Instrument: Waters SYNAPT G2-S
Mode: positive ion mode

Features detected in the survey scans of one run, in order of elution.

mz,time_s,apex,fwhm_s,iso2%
395.225,400,3.1e3,7,-
130.966,400,2.8e3,73,-
569.314,400,5.4e2,21,-
444.214,400,4.5e2,5,-
416.231,400,4.0e2,5,-
715.030,400,3.8e2,9,-
545.286,400,3.6e2,6,-
103.956,400,3.3e2,28,-
217.990,400,2.7e2,9,-
183.095,400,2.6e2,38,-
317.191,400,2.6e2,6,-
254.141,400,2.1e2,9,-
789.444,401,3.0e3,4,-
414.203,401,2.6e3,4,-
384.234,401,2.2e3,4,-
403.738,401,1.8e3,5,-
805.418,401,1.7e3,7,16
403.210,401,1.5e3,4,-
392.747,401,1.0e3,4,-
784.488,401,1.0e3,4,-
806.417,401,8.4e2,3,-
241.068,401,6.5e2,8,-
567.298,401,5.3e2,7,-
597.304,401,5.2e2,6,-
715.199,401,4.9e2,8,-
564.819,401,3.9e2,4,-
321.130,401,3.8e2,8,-
592.354,401,3.6e2,4,-
222.959,401,3.4e2,61,-
503.304,401,3.1e2,15,-
575.285,401,3.0e2,4,-
193.131,401,2.9e2,50,-
155.154,401,2.7e2,37,-
701.492,402,2.6e3,5,-
458.239,402,1.3e3,4,-
455.761,402,1.0e3,5,-
195.912,402,6.9e2,70,-
466.227,402,6.6e2,5,-
893.490,402,5.2e2,4,-
247.085,402,4.7e2,6,-
438.244,402,4.5e2,4,-
567.328,402,3.3e2,4,-
140.995,402,3.1e2,28,-
457.219,402,2.7e2,4,-
803.399,402,2.5e2,9,-
128.971,402,2.5e2,42,-
909.463,402,2.3e2,4,-
218.929,402,2.3e2,82,-
165.990,402,2.3e2,25,-
425.751,403,3.2e3,5,-
436.216,403,2.8e3,5,-
406.247,403,2.6e3,5,-
833.470,403,2.5e3,5,-
627.354,403,2.4e3,5,-
622.399,403,1.5e3,5,-
414.761,403,1.5e3,5,-
325.172,403,1.4e3,5,-
425.222,403,1.3e3,5,-
849.445,403,1.3e3,4,-
643.330,403,1.1e3,5,-
423.274,403,8.2e2,5,-
828.513,403,8.0e2,5,-
340.259,403,5.8e2,5,-
589.312,403,5.6e2,5,-
800.559,403,4.7e2,9,-
700.743,403,4.2e2,4,-
673.227,403,3.9e2,18,-
586.831,403,3.6e2,5,-
106.992,403,3.5e2,39,-
209.945,403,3.4e2,18,-
460.256,403,3.3e2,4,-
121.967,403,2.3e2,47,-
160.990,403,2.2e2,9,-
480.253,404,1.6e3,4,-
104.009,404,5.7e2,45,-
488.240,404,5.4e2,4,-
184.885,404,3.1e2,26,-
140.962,404,2.9e2,12,-
591.356,404,2.8e2,9,-
428.260,405,3.1e3,6,-
877.496,405,2.4e3,5,-
447.236,405,1.7e3,5,-
477.774,405,9.6e2,5,-
112.956,405,8.9e2,45,-
236.939,405,8.5e2,88,-
611.323,405,6.9e2,7,-
641.328,405,6.6e2,5,-
366.139,405,5.7e2,25,-
309.167,405,4.6e2,7,-
199.125,405,2.6e2,15,-
439.251,406,3.0e3,6,-
671.380,406,2.3e3,5,-
347.185,406,1.8e3,5,-
436.774,406,1.5e3,5,-
687.356,406,1.3e3,5,-
158.003,406,9.7e2,43,-
223.169,406,9.6e2,5,-
141.983,406,9.0e2,35,-
146.961,406,7.7e2,84,-
158.961,406,6.1e2,40,-
125.986,406,4.5e2,57,-
126.956,406,3.7e2,26,-
461.265,408,2.9e3,7,-
921.522,408,2.5e3,5,-
795.530,408,1.2e3,5,-
788.749,408,8.8e2,8,-
655.349,408,6.6e2,6,-
154.990,408,6.3e2,49,-
133.086,408,5.3e2,18,-
112.967,408,4.9e2,39,-
114.965,408,3.6e2,73,-
139.988,409,2.1e3,61,-
208.944,409,1.9e3,109,-
716.279,409,1.5e3,5,-
937.497,409,1.5e3,7,-
716.179,409,1.4e3,5,-
255.218,409,1.3e3,5,-
716.383,409,1.2e3,5,-
651.255,409,1.1e3,5,-
521.801,409,1.0e3,5,-
788.859,409,1.0e3,5,-
716.480,409,9.6e2,6,-
651.438,409,9.4e2,5,-
895.096,409,8.7e2,5,-
115.964,409,8.3e2,25,-
257.147,409,8.3e2,33,-
887.214,409,7.2e2,6,-
789.081,409,5.2e2,5,-
100.957,409,4.8e2,20,-
241.884,409,4.2e2,39,-
265.164,409,3.8e2,11,-
228.232,409,3.7e2,67,-
965.548,410,2.0e3,4,-
489.313,410,1.9e3,3,-
855.284,410,1.4e3,3,-
795.758,410,1.2e3,5,-
714.874,411,2.0e3,4,-
1168.654,434,3.2e3,18,-
1167.274,434,3.1e3,21,-
981.227,434,3.0e3,11,-
981.964,435,2.7e3,9,-
1036.669,435,2.7e3,9,-
1112.615,436,2.9e3,16,-
850.832,436,2.7e3,4,-
1168.900,437,3.3e3,8,-
1098.718,437,3.2e3,24,-
936.011,437,3.1e3,16,-
933.468,437,3.0e3,16,-
1096.609,437,2.6e3,20,-
1037.186,438,2.8e3,18,-
1097.542,438,2.7e3,25,-
1171.445,438,2.3e3,5,-
1169.706,439,3.2e3,32,-
1098.312,439,3.1e3,8,-
983.665,439,2.8e3,10,-
1112.555,439,2.7e3,34,-
1112.141,439,2.6e3,44,-
1102.078,440,2.4e3,9,-
1097.957,441,3.0e3,20,-
1168.836,441,3.0e3,36,-
936.520,441,3.0e3,10,-
1097.731,441,2.6e3,25,-
1038.096,441,2.5e3,10,-
1099.281,443,2.9e3,7,-
1101.080,444,3.0e3,29,-
1040.523,444,2.8e3,13,-
1035.964,444,2.6e3,17,-
1167.634,444,2.6e3,12,-
1167.455,444,2.4e3,30,-
1167.765,444,2.2e3,29,-
935.475,445,3.2e3,9,-
982.444,445,3.1e3,15,-
1037.275,445,2.0e3,8,-
1097.905,446,2.8e3,22,-
982.860,446,2.4e3,14,-
1166.697,446,1.8e3,15,-
984.041,447,2.8e3,9,-
934.116,447,2.4e3,18,-
1037.745,447,2.2e3,20,-
1168.547,447,1.6e3,14,-
1168.169,448,2.5e3,12,-
1098.008,448,2.4e3,11,-
1050.471,448,2.1e3,23,-
1102.257,448,2.1e3,9,-
981.125,448,1.9e3,9,-
935.801,449,3.2e3,8,-
1170.274,449,2.8e3,17,-
1037.072,449,2.5e3,25,-
1049.520,449,2.4e3,19,-
981.487,449,2.3e3,10,-
1050.358,449,2.1e3,11,-
936.319,449,2.0e3,18,-
1037.460,449,1.9e3,26,-
1035.689,449,1.9e3,8,-
1112.564,449,1.6e3,10,-
1168.021,450,3.2e3,19,-
1100.955,450,3.2e3,29,-
1037.909,450,2.7e3,7,-
1040.796,450,2.4e3,8,-
1099.341,450,2.3e3,12,-
